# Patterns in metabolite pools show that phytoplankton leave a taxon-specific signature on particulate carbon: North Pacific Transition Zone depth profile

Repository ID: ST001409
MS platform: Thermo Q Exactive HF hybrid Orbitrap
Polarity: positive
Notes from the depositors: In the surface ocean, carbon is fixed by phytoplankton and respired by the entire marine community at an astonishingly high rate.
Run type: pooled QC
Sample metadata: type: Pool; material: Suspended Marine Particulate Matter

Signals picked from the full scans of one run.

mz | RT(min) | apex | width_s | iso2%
188.958 | 6.08 | 4.6e5 | 90 | -
124.087 | 6.31 | 1.9e6 | 86 | -
190.957 | 6.36 | 4.4e5 | 93 | -
155.082 | 6.36 | 2.7e5 | 26 | -
125.082 | 6.37 | 6.4e5 | 188 | -
97.077 | 6.37 | 4.3e5 | 167 | -
111.092 | 6.40 | 3.6e5 | 108 | -
116.144 | 6.42 | 2.7e6 | 614 | -
125.071 | 6.43 | 9.2e5 | 235 | -
239.139 | 6.43 | 5.6e5 | 210 | -
165.077 | 6.43 | 2.4e5 | 20 | -
137.046 | 6.45 | 4.3e6 | 25 | -
232.118 | 6.45 | 3.6e6 | 20 | -
276.196 | 6.45 | 2.3e5 | 247 | -
136.087 | 6.49 | 2.7e5 | 394 | -
150.078 | 6.57 | 6.2e5 | 15 | -
99.056 | 6.58 | 7.6e5 | 403 | -
439.186 | 6.63 | 2.8e5 | 16 | -
228.098 | 6.64 | 5.9e5 | 16 | 6
198.099 | 6.64 | 3.1e5 | 24 | -
238.107 | 6.64 | 2.6e5 | 23 | -
144.102 | 6.70 | 6.2e6 | 20 | -
126.066 | 6.78 | 8.7e5 | 6 | -
219.170 | 6.78 | 5.7e5 | 11 | -
429.005 | 6.78 | 4.8e5 | 26 | -
212.139 | 6.78 | 3.5e5 | 21 | -
285.145 | 6.79 | 6.0e6 | 29 | -
326.056 | 6.79 | 3.7e5 | 23 | -
207.170 | 6.81 | 4.6e5 | 12 | -
286.148 | 6.85 | 8.7e5 | 29 | -
133.105 | 6.87 | 3.0e5 | 39 | -
490.058 | 6.88 | 9.5e5 | 18 | -
184.064 | 6.88 | 6.5e5 | 15 | -
179.024 | 6.90 | 9.6e5 | 19 | 47
213.066 | 6.90 | 3.5e5 | 15 | -
193.155 | 6.90 | 3.2e5 | 19 | -
151.144 | 6.91 | 5.6e7 | 15 | -
77.073 | 6.91 | 8.6e5 | 21 | -
267.957 | 6.91 | 4.6e5 | 21 | -
206.035 | 6.91 | 4.5e5 | 18 | -
